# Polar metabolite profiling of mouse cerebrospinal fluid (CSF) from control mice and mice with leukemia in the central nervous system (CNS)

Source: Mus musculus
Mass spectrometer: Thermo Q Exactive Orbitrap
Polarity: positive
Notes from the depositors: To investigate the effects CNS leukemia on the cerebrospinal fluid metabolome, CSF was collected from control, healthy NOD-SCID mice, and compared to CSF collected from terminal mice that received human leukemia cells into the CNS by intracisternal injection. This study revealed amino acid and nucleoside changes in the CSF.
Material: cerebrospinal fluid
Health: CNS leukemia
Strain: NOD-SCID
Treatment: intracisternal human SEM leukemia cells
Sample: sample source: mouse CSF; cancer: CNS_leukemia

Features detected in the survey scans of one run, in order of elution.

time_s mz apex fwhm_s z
523 232.092 4.7e5 14 -
523 270.060 4.7e5 11 -
523 402.102 4.5e5 32 -
523 368.118 4.4e5 25 -
523 112.087 4.0e5 19 -
523 177.087 3.8e5 16 -
524 288.070 1.8e6 32 -
524 347.058 9.6e5 27 -
524 117.018 7.8e5 21 -
524 304.065 7.4e5 24 -
524 340.123 6.9e5 33 -
524 110.023 6.9e5 22 -
524 287.087 6.7e5 73 -
524 387.102 5.1e5 32 -
524 434.128 4.9e5 59 -
524 234.060 4.9e5 16 -
524 113.023 4.8e5 14 -
524 100.039 4.5e5 43 -
526 218.113 1.8e6 29 -
526 129.018 8.0e5 11 -
526 173.044 5.6e5 21 -
526 391.101 5.5e5 10 -
527 132.093 1.5e6 14 -
527 239.138 1.3e6 24 -
527 352.104 1.1e6 8 -
527 371.059 6.9e5 16 -
527 120.061 6.8e5 25 -
527 283.049 6.6e5 10 -
527 122.070 6.4e5 22 -
527 194.084 4.5e5 13 -
529 78.067 2.0e6 11 -
529 349.123 2.0e6 16 -
529 336.052 1.9e6 13 -
529 214.090 1.8e6 27 -
529 206.066 1.6e6 13 -
529 132.089 1.3e6 11 -
529 132.062 1.1e6 16 -
529 707.073 9.7e5 11 -
529 176.055 9.4e5 35 -
529 151.086 8.8e5 22 -
529 495.061 7.4e5 10 -
529 197.044 6.7e5 14 -
529 287.044 6.6e5 8 -
529 155.034 5.9e5 24 -
529 117.076 4.3e5 11 -
530 448.049 2.2e6 10 -
530 719.056 1.8e6 13 -
530 501.053 1.8e6 13 -
530 113.034 1.3e6 11 -
530 393.049 1.2e6 10 -
530 285.046 1.2e6 11 -
530 503.050 1.2e6 8 -
530 391.052 1.2e6 14 -
530 177.043 1.1e6 10 -
530 442.058 1.1e6 13 -
530 501.155 8.5e5 13 -
530 450.047 8.5e5 10 -
530 721.053 6.5e5 8 -
530 348.068 5.8e5 6 -
530 271.044 4.9e5 13 -
530 91.697 4.3e5 8 -
532 164.091 1.7e6 14 -
532 87.079 1.5e6 11 -
532 342.043 1.4e6 11 -
532 179.040 1.2e6 10 -
532 72.055 1.2e6 11 -
532 87.055 9.6e5 11 -
532 361.123 7.6e5 48 -
532 355.170 7.4e5 6 -
532 157.073 7.1e5 11 -
532 395.046 6.8e5 13 -
532 140.034 6.3e5 40 -
532 236.123 5.6e5 10 -
532 124.073 5.0e5 6 -
534 343.164 2.0e6 10 -
534 135.095 2.0e6 13 -
534 263.145 1.4e6 10 -
534 197.092 1.2e6 30 -
534 182.044 1.1e6 16 -
534 95.060 9.5e5 63 -
534 132.094 7.3e5 13 -
534 422.128 6.3e5 43 -
534 354.082 5.6e5 19 -
534 98.096 5.2e5 21 -
534 316.113 5.1e5 16 -
535 209.092 1.3e6 25 -
535 255.058 9.6e5 8 -
535 115.069 7.3e5 13 -
535 359.059 5.6e5 10 -
535 213.048 5.5e5 17 -
535 307.065 4.8e5 16 -
537 251.123 1.6e6 16 -
537 239.095 1.2e6 29 -
537 127.039 9.9e5 32 -
537 387.091 8.9e5 13 -
537 124.039 7.9e5 51 -
537 312.118 6.2e5 13 -
537 207.076 5.8e5 63 -
537 295.084 5.5e5 14 -
537 182.033 4.2e5 22 -
537 193.082 4.1e5 21 -
537 420.112 3.9e5 22 -
537 356.097 3.9e5 19 -
537 116.034 3.4e5 6 -
538 345.055 1.9e6 14 -
538 326.107 1.3e6 14 -
538 139.086 1.2e6 27 -
538 230.095 9.5e5 24 -
538 287.123 8.5e5 10 -
538 440.139 8.5e5 21 -
538 321.092 7.6e5 35 -
538 323.107 7.6e5 14 -
538 372.092 6.1e5 24 -
538 289.054 5.8e5 16 -
538 458.149 5.4e5 17 -
538 373.123 5.3e5 17 -
538 279.118 5.3e5 14 -
538 151.050 4.8e5 10 -
538 275.123 4.8e5 6 -
538 307.113 4.7e5 19 -
538 117.018 4.2e5 10 -
538 358.073 4.1e5 6 -
538 398.128 3.9e5 13 -
538 386.118 3.8e5 8 -
538 373.134 3.2e5 11 -
540 430.108 1.9e6 16 1
540 205.081 1.3e6 19 -
540 538.058 1.3e6 19 -
540 131.082 7.2e5 24 -
540 405.113 4.7e5 17 -
540 375.102 3.3e5 8 -
542 235.092 2.1e6 40 -
542 350.107 1.7e6 17 -
542 264.071 1.5e6 13 -
542 377.085 1.4e6 13 -
542 365.118 1.3e6 10 -
542 363.070 1.0e6 8 -
542 189.037 8.9e5 8 -
542 321.128 8.8e5 44 -
542 186.087 8.6e5 14 -
542 319.063 7.9e5 14 -
542 286.053 6.7e5 8 -
542 376.087 6.6e5 24 -
542 357.118 6.5e5 11 -
542 315.080 6.4e5 11 -
542 230.027 5.5e5 11 -
542 135.055 5.1e5 88 -
542 295.113 4.8e5 11 -
542 228.086 4.6e5 16 -
542 405.101 4.3e5 14 -
542 315.118 4.1e5 14 -
542 354.102 4.1e5 14 -
542 112.087 4.0e5 21 -
543 261.057 2.0e6 13 -
543 372.130 1.6e6 16 -
543 308.097 1.4e6 17 -
543 362.107 1.4e6 16 -
543 200.055 1.4e6 16 -
543 265.085 1.2e6 10 -
543 198.097 1.0e6 35 -
543 378.102 1.0e6 16 -
543 410.129 8.4e5 17 -
543 345.092 8.0e5 13 -
543 309.128 7.7e5 17 -
543 275.075 7.5e5 33 -
543 267.118 6.3e5 29 -
543 229.129 6.1e5 10 -
543 282.081 6.1e5 13 -
543 119.045 5.9e5 10 -
543 315.069 5.6e5 36 -
543 276.090 5.5e5 13 -
543 284.097 5.4e5 8 -
543 438.123 4.6e5 25 -
543 364.134 4.4e5 8 -
543 269.076 4.2e5 16 -
543 262.103 3.8e5 10 -
543 234.060 3.4e5 6 -
545 322.112 2.4e6 67 -
545 259.092 2.0e6 13 -
545 375.090 8.0e5 35 -
545 390.102 7.6e5 19 -
545 403.084 7.3e5 40 -
545 293.086 6.8e5 30 -
545 373.074 6.7e5 19 -
545 359.107 5.4e5 13 -
545 316.063 5.4e5 8 -
545 433.094 5.2e5 17 -
545 459.073 4.8e5 8 -
545 463.105 4.7e5 10 -
545 233.092 4.6e5 29 -
545 211.071 4.4e5 68 -
545 156.048 4.1e5 6 -
545 318.117 4.1e5 11 -
545 424.144 3.4e5 10 -
546 304.150 2.1e6 11 -
546 111.044 1.9e6 32 -
546 255.097 1.4e6 24 -
546 386.145 1.1e6 27 -
546 419.081 8.9e5 17 -
546 167.154 8.1e5 275 -
